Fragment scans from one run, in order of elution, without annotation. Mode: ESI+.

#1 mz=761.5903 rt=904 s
peak_mz:
89.0605, 184.0744, 613.3739, 654.7917, 695.6743, 709.5875, 733.4232, 743.5451, 743.6791, 750.3483, 756.0201, 759.6526, 759.8163, 761.5907
I(rel):
0.030, 0.026, 0.058, 0.057, 0.058, 0.033, 0.039, 0.024, 0.062, 0.056, 0.050, 0.047, 0.057, 1.000

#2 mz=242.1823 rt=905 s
peak_mz:
81.0300, 82.0322, 110.0676, 132.9018, 139.0713, 140.0748, 184.1399, 212.1311, 242.1802
I(rel):
0.188, 0.059, 0.036, 0.034, 0.054, 0.015, 0.200, 0.014, 1.000

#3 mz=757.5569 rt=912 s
peak_mz:
184.0678, 346.6912, 427.2675, 676.2504, 677.1650, 706.1743, 733.0526, 739.4595, 748.0891, 749.2535, 751.2393, 753.4698, 753.7426, 757.5551
I(rel):
0.023, 0.034, 0.050, 0.048, 0.022, 0.032, 0.025, 0.048, 0.026, 0.048, 0.036, 0.044, 0.048, 1.000

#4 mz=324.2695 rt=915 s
peak_mz:
228.1011, 247.2040, 292.1927, 293.0029, 293.1045, 293.9547, 305.9038, 306.2497, 306.3397, 307.2477, 310.8141
I(rel):
0.028, 0.037, 0.041, 0.097, 0.022, 0.200, 0.135, 0.069, 0.021, 1.000, 0.025

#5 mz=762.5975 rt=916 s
peak_mz:
184.0733, 212.1306, 622.4558, 637.9756, 717.5914, 742.1326, 745.2460, 756.3816, 756.7571, 760.3774, 760.7764, 760.8097, 760.8679, 762.5991
I(rel):
0.044, 0.027, 0.024, 0.027, 0.026, 0.056, 0.039, 0.037, 0.048, 0.057, 0.015, 0.020, 0.057, 1.000

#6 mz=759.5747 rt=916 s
peak_mz:
117.0889, 131.0690, 177.1132, 184.0714, 211.1514, 561.5898, 682.3910, 700.1160, 713.5856, 732.5574, 736.2537, 736.8281, 755.2266, 759.5734
I(rel):
0.013, 0.012, 0.012, 0.048, 0.014, 0.044, 0.015, 0.022, 0.013, 0.018, 0.012, 0.012, 0.047, 1.000

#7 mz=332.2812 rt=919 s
peak_mz:
139.0772, 191.1793, 223.0635, 253.1922, 256.9937, 269.2066, 287.9534, 297.0956, 297.2447, 301.1288, 312.1876, 312.9210, 315.0951, 332.2829
I(rel):
0.047, 0.725, 0.070, 0.048, 0.052, 0.062, 0.090, 0.099, 0.268, 0.098, 0.052, 0.047, 0.050, 1.000

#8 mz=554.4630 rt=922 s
peak_mz:
160.1034, 177.1113, 323.1631, 393.3370, 437.0388, 467.6848, 527.9034, 532.9490, 548.3309, 549.6769, 551.1608, 552.5139, 552.8760, 554.4631
I(rel):
0.024, 0.051, 0.016, 0.018, 0.062, 0.016, 0.069, 0.029, 0.036, 0.069, 0.024, 0.071, 0.028, 1.000

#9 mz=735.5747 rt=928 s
peak_mz:
86.0965, 144.0730, 184.0745, 185.0775, 186.0779, 735.5727
I(rel):
0.025, 0.031, 1.000, 0.233, 0.041, 0.123

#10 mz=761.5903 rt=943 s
peak_mz:
86.0959, 97.0661, 124.9999, 184.0740, 185.0773, 186.0701, 257.7951, 761.5909
I(rel):
0.020, 0.026, 0.039, 1.000, 0.126, 0.026, 0.020, 0.161

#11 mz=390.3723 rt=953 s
peak_mz:
195.1206, 267.1670, 301.1926, 303.2159, 326.1754, 359.1796, 373.7505, 374.2551, 374.7604, 375.2536, 390.3716
I(rel):
0.011, 0.012, 0.026, 0.043, 0.010, 0.005, 0.029, 0.024, 0.007, 0.016, 1.000

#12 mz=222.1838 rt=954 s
peak_mz:
57.0690, 170.9302, 178.9828, 189.9130, 190.9055, 222.1808
I(rel):
0.744, 0.118, 0.249, 0.905, 0.215, 1.000

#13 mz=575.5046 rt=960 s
peak_mz:
123.1170, 137.1314, 297.2015, 297.2336, 301.1381, 349.0532, 479.4839, 493.2674, 524.8455, 559.3502, 572.5107, 575.5056
I(rel):
0.035, 0.066, 0.016, 0.010, 0.026, 0.037, 0.009, 0.011, 0.006, 0.033, 0.009, 1.000

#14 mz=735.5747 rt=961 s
peak_mz:
86.0978, 184.0742, 184.1240, 185.0775, 735.5710
I(rel):
0.020, 1.000, 0.020, 0.168, 0.119

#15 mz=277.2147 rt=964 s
peak_mz:
57.0705, 69.0674, 79.0511, 84.9620, 86.1037, 87.9827, 167.0325, 169.0429, 177.0354, 190.0088, 212.9124, 221.1172, 228.0439, 277.2137
I(rel):
0.534, 0.200, 0.295, 0.112, 0.355, 0.211, 0.200, 0.203, 0.253, 0.227, 0.325, 0.187, 0.210, 1.000

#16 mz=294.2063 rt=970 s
peak_mz:
112.0370, 204.1790, 266.1994
I(rel):
1.000, 0.273, 0.312

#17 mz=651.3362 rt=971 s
peak_mz:
60.0808, 67.0135, 99.1188, 104.1085, 124.9978, 184.0722, 225.1651, 478.3268, 533.2944, 586.8355, 599.0965, 632.0121, 645.3712, 651.3354
I(rel):
0.009, 0.024, 0.012, 0.009, 0.020, 0.008, 0.007, 0.012, 0.005, 0.007, 0.014, 0.031, 0.011, 1.000

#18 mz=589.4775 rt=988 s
peak_mz:
73.0632, 80.0560, 117.0907, 138.0519, 184.0723, 190.1155, 199.1230, 236.1574, 279.1619, 285.2278, 319.1562, 557.7076, 577.2996, 589.4803
I(rel):
0.052, 0.103, 0.079, 0.066, 0.038, 0.114, 0.087, 0.046, 0.036, 0.052, 0.094, 0.048, 0.041, 1.000

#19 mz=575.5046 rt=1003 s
peak_mz:
89.0592, 245.1117, 509.8705, 543.2463, 559.3726, 575.5045
I(rel):
0.025, 0.013, 0.065, 0.018, 0.016, 1.000

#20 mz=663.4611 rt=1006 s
peak_mz:
57.0699, 147.0814, 234.1483, 383.1417, 439.2064, 443.2481, 495.2664, 497.3743, 510.2918, 522.3094, 551.3296, 582.8600, 607.3889, 608.4043
I(rel):
0.064, 0.062, 0.064, 0.100, 0.056, 0.049, 0.636, 0.049, 0.066, 0.038, 1.000, 0.051, 0.575, 0.044

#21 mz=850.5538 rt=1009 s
peak_mz:
86.0972, 135.1149, 140.0703, 146.9825, 177.1050, 199.9755, 252.0473, 297.0874, 357.3337, 599.5040, 723.4935, 782.5671, 783.5712, 801.3884
I(rel):
0.117, 0.065, 0.071, 0.252, 0.058, 0.057, 0.057, 0.064, 0.066, 0.127, 0.399, 1.000, 0.075, 0.055

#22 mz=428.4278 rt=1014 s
peak_mz:
58.0638, 99.0595, 340.3512, 360.3292, 378.9965, 380.0029, 392.7856, 396.4123, 397.1729, 411.0210, 411.2606, 411.2873, 412.7656, 413.2572
I(rel):
0.517, 0.191, 0.548, 0.129, 0.210, 0.449, 0.319, 1.000, 0.143, 0.124, 0.263, 0.123, 0.517, 0.207

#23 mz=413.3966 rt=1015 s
peak_mz:
57.0651, 102.1281, 160.9883, 186.2250, 200.1328, 241.7556, 267.2326, 339.3490, 381.2104, 393.9723, 395.4065, 396.7397, 398.2574, 413.3940
I(rel):
0.009, 0.055, 0.015, 0.022, 0.040, 0.008, 0.017, 0.023, 0.017, 0.016, 0.028, 0.010, 0.051, 1.000

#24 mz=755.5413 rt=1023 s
peak_mz:
469.3302, 572.4697, 574.3431, 696.4703, 727.6840, 746.1144, 747.4379, 755.5423
I(rel):
0.005, 0.009, 0.011, 0.011, 0.008, 0.011, 0.005, 1.000

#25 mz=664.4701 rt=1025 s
peak_mz:
80.9465, 146.9813, 328.0795, 370.2160, 383.1403, 439.2046, 495.2696, 496.2723, 497.2791, 499.3851, 551.3300, 552.3302, 607.3965, 608.3987
I(rel):
0.059, 0.049, 0.051, 0.091, 0.112, 0.088, 0.263, 0.556, 0.049, 0.054, 0.282, 1.000, 0.100, 0.459

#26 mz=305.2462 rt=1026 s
peak_mz:
69.0687, 121.1006, 190.0949, 223.0076, 232.9014, 256.9997, 257.0703, 305.2483
I(rel):
0.115, 0.076, 0.052, 0.106, 0.025, 0.067, 0.015, 1.000

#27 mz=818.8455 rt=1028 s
peak_mz:
478.1796, 481.2801, 481.3641, 481.5105, 481.5735, 483.2286, 677.8658, 705.8278, 818.8437
I(rel):
0.017, 0.065, 0.020, 0.673, 0.016, 0.016, 0.032, 0.032, 1.000

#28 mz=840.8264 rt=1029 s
peak_mz:
89.0579, 99.1190, 117.0897, 146.9787, 184.0772, 242.0172, 270.0250, 360.3256, 503.4926, 504.4931, 655.5734, 723.4921, 782.5645, 783.5822
I(rel):
0.029, 0.023, 0.029, 0.026, 0.036, 0.049, 0.027, 0.132, 1.000, 0.122, 0.027, 0.035, 0.064, 0.026

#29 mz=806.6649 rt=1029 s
peak_mz:
86.0955, 184.0739, 360.3256, 469.3307, 470.3332, 623.4980, 747.4955
I(rel):
0.037, 1.000, 0.025, 0.631, 0.040, 0.021, 0.033

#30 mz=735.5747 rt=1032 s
peak_mz:
86.0967, 104.1040, 184.0741, 185.0783, 735.5757
I(rel):
0.025, 0.020, 1.000, 0.185, 0.127

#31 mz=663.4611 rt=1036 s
peak_mz:
57.0692, 80.0535, 95.0841, 99.1117, 117.0913, 280.2198, 383.1488, 439.2084, 471.8069, 495.2711, 497.3842, 519.3589, 551.3264, 607.3923
I(rel):
0.162, 0.189, 0.120, 0.086, 0.106, 0.096, 0.117, 0.316, 0.106, 0.811, 0.132, 0.119, 0.971, 1.000

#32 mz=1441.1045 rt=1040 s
peak_mz:
86.0951, 124.9961, 146.9821, 184.0734, 185.0784, 670.4438, 706.5372, 707.5450, 708.5526, 734.5669, 735.5767, 736.5675, 1435.1943, 1441.1023
I(rel):
0.064, 0.040, 0.037, 1.000, 0.080, 0.046, 0.252, 0.399, 0.052, 0.254, 0.250, 0.046, 0.073, 0.953

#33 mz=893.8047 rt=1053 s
peak_mz:
80.9473, 282.0570, 363.3345, 364.3380, 553.4603, 554.4661, 698.4280, 803.2291, 833.6516, 874.3138
I(rel):
0.022, 0.022, 0.633, 0.034, 1.000, 0.103, 0.030, 0.021, 0.030, 0.040

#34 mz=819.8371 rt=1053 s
peak_mz:
73.0643, 86.0984, 89.0597, 130.1615, 184.0743, 185.0744, 195.0051, 221.1400, 268.3028, 341.3532, 413.3900, 441.4273, 479.4946, 480.4980
I(rel):
0.051, 0.072, 0.042, 0.098, 0.311, 0.053, 0.087, 0.043, 0.077, 0.988, 0.066, 0.083, 1.000, 0.130

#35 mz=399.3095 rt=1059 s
peak_mz:
70.0713, 71.0859, 86.0979, 87.1059, 163.0138, 186.2211, 187.2248, 223.9985, 270.9217, 295.1942, 319.1951, 320.1920, 321.2108, 399.3095
I(rel):
0.018, 0.023, 0.050, 0.013, 0.012, 0.026, 0.051, 0.017, 0.008, 0.022, 0.074, 0.012, 0.138, 1.000

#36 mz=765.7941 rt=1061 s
peak_mz:
130.1599, 184.0722, 369.3852, 369.4537, 370.3908, 397.4151, 398.4153, 478.3350
I(rel):
0.101, 0.048, 1.000, 0.021, 0.033, 0.579, 0.024, 0.038

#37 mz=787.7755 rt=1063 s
peak_mz:
61.0854, 86.0945, 98.9840, 146.9786, 169.1016, 184.0733, 185.0775, 391.3678, 392.3730, 419.3992, 420.4037, 479.3212
I(rel):
0.039, 0.035, 0.027, 0.026, 0.037, 0.396, 0.027, 1.000, 0.090, 0.950, 0.037, 0.021

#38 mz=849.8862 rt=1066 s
peak_mz:
147.0805, 186.2249, 214.2541, 341.3559, 369.3821, 397.4165, 398.4144, 453.4777, 454.4768, 481.3710, 481.5121, 781.5646, 782.5646, 807.4340
I(rel):
0.046, 0.044, 0.044, 0.054, 0.338, 0.965, 0.044, 1.000, 0.057, 0.047, 0.275, 0.039, 0.110, 0.039

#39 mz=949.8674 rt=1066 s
peak_mz:
86.0965, 111.0772, 139.1097, 237.1383, 419.3990, 420.4007, 491.2924, 553.4598, 554.4651, 625.4197, 751.5211, 752.5248, 752.5579, 765.5427
I(rel):
0.022, 0.023, 0.022, 0.026, 0.548, 0.027, 0.025, 1.000, 0.107, 0.021, 0.026, 0.028, 0.024, 0.022

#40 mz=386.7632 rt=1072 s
peak_mz:
83.0171, 86.0956, 100.9914, 111.9840, 125.0032, 163.0145, 165.0931, 193.1258, 222.0179, 279.2155, 293.1779, 295.1946, 296.1992, 323.2279
I(rel):
0.035, 0.101, 0.033, 0.077, 0.052, 0.076, 0.031, 0.034, 0.063, 0.045, 0.086, 1.000, 0.240, 0.153

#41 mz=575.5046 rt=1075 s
peak_mz:
206.1148, 376.9599, 502.4711, 525.2444, 537.5762, 543.2542, 545.1698, 545.8012, 552.1896, 566.3662, 566.7079, 569.0155, 573.3010, 575.5037
I(rel):
0.006, 0.010, 0.010, 0.006, 0.060, 0.015, 0.031, 0.005, 0.005, 0.010, 0.020, 0.011, 0.007, 1.000

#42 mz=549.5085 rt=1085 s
peak_mz:
107.0480, 265.1652, 475.4155, 476.4212, 503.3286, 526.2252, 527.1825, 531.5248, 531.7229, 532.4752, 533.2691, 540.6519, 541.2383, 549.5087
I(rel):
0.020, 0.130, 0.064, 0.101, 0.023, 0.040, 0.073, 0.056, 0.039, 0.031, 0.075, 0.025, 0.033, 1.000

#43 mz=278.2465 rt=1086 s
peak_mz:
57.0688, 84.9594, 170.9266, 181.9169, 183.8936, 196.9318, 203.8426, 214.9175, 214.9400, 216.9434, 218.9069, 219.8841, 232.9515, 242.9374
I(rel):
0.366, 0.671, 0.413, 0.275, 0.396, 0.417, 0.354, 0.753, 1.000, 0.276, 0.922, 0.350, 0.381, 0.585

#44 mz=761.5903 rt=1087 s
peak_mz:
79.0545, 83.0479, 86.0968, 87.0457, 137.0958, 169.0884, 184.0739, 185.0769, 265.1468, 267.1821, 297.1765, 408.7542, 419.2321, 761.5889
I(rel):
0.030, 0.139, 0.039, 0.036, 0.031, 0.045, 1.000, 0.157, 0.034, 0.034, 0.036, 0.040, 0.035, 0.182

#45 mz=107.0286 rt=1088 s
peak_mz:
59.0087, 74.9310, 77.0184, 78.9304, 84.9593, 90.9450, 93.0115, 102.9718, 107.0280
I(rel):
0.033, 0.220, 0.164, 0.020, 0.029, 0.016, 0.065, 0.075, 1.000

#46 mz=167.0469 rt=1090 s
peak_mz:
84.9593, 88.9541, 90.9687, 114.9754, 120.9564, 134.8869, 134.9069, 134.9582, 135.0272, 136.9847, 137.0338, 143.9982, 147.0381, 167.0468
I(rel):
0.074, 0.099, 0.205, 0.057, 0.057, 0.047, 0.034, 1.000, 0.104, 0.066, 0.032, 0.070, 0.143, 0.432

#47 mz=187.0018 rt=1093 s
peak_mz:
134.8637, 138.9789, 154.9006, 154.9758, 154.9919, 156.9922, 168.9568, 168.9880, 177.9253, 187.0027
I(rel):
0.016, 0.064, 0.069, 0.102, 0.023, 0.081, 0.101, 0.323, 0.127, 1.000

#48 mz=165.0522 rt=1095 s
peak_mz:
56.9415, 70.9811, 86.9535, 87.0182, 88.9680, 100.9307, 102.9700, 103.0136, 117.0298, 132.9060, 132.9859, 133.0253, 146.9563, 147.0400
I(rel):
0.429, 0.171, 0.654, 0.148, 0.662, 0.602, 0.166, 0.716, 1.000, 0.182, 0.144, 0.762, 0.166, 0.160

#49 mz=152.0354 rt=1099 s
peak_mz:
84.9596, 87.9557, 87.9787, 103.0143, 119.9793, 121.9937, 134.0221, 135.0423, 135.9801, 142.9364, 152.0364
I(rel):
0.101, 0.128, 0.112, 0.046, 0.049, 0.114, 0.117, 0.110, 0.050, 0.117, 1.000

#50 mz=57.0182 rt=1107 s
peak_mz:
55.0039, 55.2507
I(rel):
1.000, 0.156

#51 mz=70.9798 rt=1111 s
peak_mz:
70.9447, 70.9806, 71.2149, 71.3120, 71.3912
I(rel):
0.021, 1.000, 0.065, 0.063, 0.049

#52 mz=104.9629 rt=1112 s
peak_mz:
60.9842, 72.9397, 72.9809, 76.9248, 76.9509, 86.9541, 86.9794, 86.9924, 87.0054, 92.9518, 104.9632
I(rel):
0.270, 0.610, 0.321, 0.417, 0.431, 0.515, 0.064, 0.013, 0.018, 0.375, 1.000

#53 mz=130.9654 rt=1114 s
peak_mz:
84.9596, 86.9732, 101.9323, 130.9639
I(rel):
1.000, 0.185, 0.026, 0.627

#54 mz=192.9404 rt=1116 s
peak_mz:
52.9399, 84.9599, 116.9637, 128.9659, 137.0404, 137.8830, 146.9736, 160.9848, 161.0219, 174.9710, 174.9989, 175.0348, 175.0533, 192.9398
I(rel):
0.050, 0.071, 0.083, 0.036, 0.071, 0.031, 0.026, 0.154, 0.064, 0.041, 0.084, 0.065, 0.043, 1.000

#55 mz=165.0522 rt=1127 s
peak_mz:
88.9703, 96.9924, 100.9322, 103.9575, 132.9020, 132.9591, 133.0244, 146.9606, 147.0045, 147.0399, 148.9409, 155.9187, 155.9438, 165.0510
I(rel):
0.118, 0.046, 0.043, 0.043, 0.123, 1.000, 0.060, 0.160, 0.140, 0.215, 0.127, 0.038, 0.065, 0.603

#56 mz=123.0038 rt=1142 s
peak_mz:
62.9314, 64.9966, 72.9862, 75.0024, 78.9462, 78.9856, 84.9561, 90.9026, 90.9789, 92.9976, 94.9545, 95.0089, 104.9551, 123.0030
I(rel):
0.024, 0.008, 0.057, 0.037, 0.062, 0.023, 0.013, 0.188, 0.130, 0.138, 0.031, 0.262, 0.022, 1.000

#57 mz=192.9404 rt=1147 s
peak_mz:
81.9472, 84.9596, 86.9531, 100.9287, 111.0074, 116.9885, 117.0137, 126.9593, 130.9506, 133.0636, 142.9926, 148.9538, 161.0169, 192.9393
I(rel):
0.092, 1.000, 0.118, 0.098, 0.202, 0.147, 0.169, 0.081, 0.091, 0.148, 0.096, 0.107, 0.123, 0.346

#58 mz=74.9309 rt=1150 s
peak_mz:
52.0006, 56.9417, 58.4276, 58.9603, 65.9780, 66.0147, 66.8250, 72.9358, 74.9312
I(rel):
0.012, 0.013, 0.019, 0.074, 0.238, 0.027, 0.023, 0.037, 1.000

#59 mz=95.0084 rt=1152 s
peak_mz:
75.0004, 76.9279, 76.9652, 76.9989, 92.9924, 93.0150, 93.0629, 95.0083
I(rel):
0.115, 0.046, 0.102, 0.099, 0.074, 0.015, 0.024, 1.000

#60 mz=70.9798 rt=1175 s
peak_mz:
56.9647, 70.9808
I(rel):
0.036, 1.000

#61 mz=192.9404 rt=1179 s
peak_mz:
146.9370, 146.9781, 147.0444, 156.9396, 156.9811, 157.0068, 160.9550, 160.9883, 165.9257, 169.9290, 173.9297, 174.9699, 182.9775, 192.9406
I(rel):
0.108, 0.174, 0.007, 0.102, 0.047, 0.008, 0.073, 0.006, 0.090, 0.105, 0.036, 0.027, 0.025, 1.000

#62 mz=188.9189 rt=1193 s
peak_mz:
114.9144, 120.9603, 129.0135, 144.9264, 152.9782, 160.9574, 170.9178, 170.9411, 170.9887, 171.0483, 188.9190
I(rel):
0.051, 0.075, 0.066, 0.065, 0.108, 0.039, 0.132, 0.126, 1.000, 0.032, 0.370

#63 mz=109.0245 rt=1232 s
peak_mz:
62.9810, 76.9273, 76.9754, 78.0035, 79.0127, 80.9948, 84.9559, 89.0156, 90.9027, 90.9784, 99.9518, 107.0085, 109.0236
I(rel):
0.042, 0.108, 0.005, 0.050, 0.192, 0.120, 0.037, 0.046, 0.040, 0.244, 0.099, 0.026, 1.000

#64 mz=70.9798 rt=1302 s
peak_mz:
56.9656, 70.9802
I(rel):
0.334, 1.000

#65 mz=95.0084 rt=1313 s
peak_mz:
75.0003, 76.9617, 76.9974, 92.9918, 95.0099
I(rel):
0.320, 0.166, 0.075, 0.118, 1.000

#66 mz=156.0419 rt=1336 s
peak_mz:
51.9406, 55.9335, 74.9313, 83.9308, 89.9957, 90.9024, 98.9836, 104.9449, 107.9533, 112.0481, 120.9138, 137.9736, 138.9279, 156.0403
I(rel):
0.404, 0.194, 0.130, 0.382, 0.541, 0.395, 0.521, 0.370, 0.400, 0.376, 0.354, 1.000, 0.605, 0.368

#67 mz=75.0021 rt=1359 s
peak_mz:
52.0683, 56.9398, 62.9811, 65.9770, 66.0003, 75.0019
I(rel):
0.042, 0.167, 0.111, 0.710, 0.072, 1.000

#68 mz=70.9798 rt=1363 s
peak_mz:
70.9797, 71.0491
I(rel):
0.326, 1.000

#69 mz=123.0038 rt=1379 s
peak_mz:
78.9455, 79.0102, 84.9586, 86.9535, 90.9026, 90.9789, 94.9555, 95.0074, 104.9582, 104.9759, 123.0041
I(rel):
0.053, 0.008, 0.039, 0.008, 0.063, 0.068, 0.026, 0.206, 0.062, 0.040, 1.000

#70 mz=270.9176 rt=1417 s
peak_mz:
57.0676, 68.0262, 69.0675, 84.9607, 162.9340, 178.9041, 196.9178, 198.8819, 198.9295, 206.9389, 224.9096, 234.8921, 234.9324, 252.9083
I(rel):
0.040, 0.159, 0.068, 0.339, 0.125, 0.135, 0.264, 0.172, 0.070, 0.100, 0.370, 0.131, 0.317, 1.000

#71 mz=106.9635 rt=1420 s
peak_mz:
59.0071, 60.9733, 60.9853, 63.0014, 70.9815, 75.0022, 78.9837, 78.9945, 79.0572, 88.9531, 88.9840, 89.0178, 93.0100, 100.9499
I(rel):
0.453, 0.058, 0.297, 0.080, 0.383, 0.634, 0.072, 0.098, 0.075, 1.000, 0.097, 0.131, 0.053, 0.052

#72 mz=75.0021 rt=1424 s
peak_mz:
50.9723, 51.0030, 56.9653, 60.9621, 75.0006
I(rel):
1.000, 0.069, 0.064, 0.129, 0.435

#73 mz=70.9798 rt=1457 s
peak_mz:
56.9657, 70.9801
I(rel):
0.106, 1.000

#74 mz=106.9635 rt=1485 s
peak_mz:
59.0068, 60.9567, 60.9865, 69.9559, 70.9806, 74.9301, 75.0023, 77.0165, 78.9854, 80.9622, 88.9527, 88.9853, 89.0189, 97.9586
I(rel):
0.513, 0.032, 0.481, 0.100, 0.117, 0.149, 0.670, 0.424, 0.083, 0.063, 1.000, 0.067, 0.312, 0.054

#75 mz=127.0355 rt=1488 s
peak_mz:
70.9824, 76.9974, 95.0075, 98.9565, 107.0057, 109.0242, 112.9568, 117.9498, 127.0347
I(rel):
0.033, 0.096, 0.167, 0.075, 0.054, 0.585, 0.086, 0.098, 1.000

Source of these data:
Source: Mus musculus
Acquired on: 6545 Q-TOF LC/MS
This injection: treatment: LPS ARDS plus IL10 engineered EVs; material: bronchoalveolar lavage fluid; health: ARDS model; latitude and longitude as deposited: 40.00 N, 83.02 W; extract: chloroform-methanol-water (1:3:1)
Data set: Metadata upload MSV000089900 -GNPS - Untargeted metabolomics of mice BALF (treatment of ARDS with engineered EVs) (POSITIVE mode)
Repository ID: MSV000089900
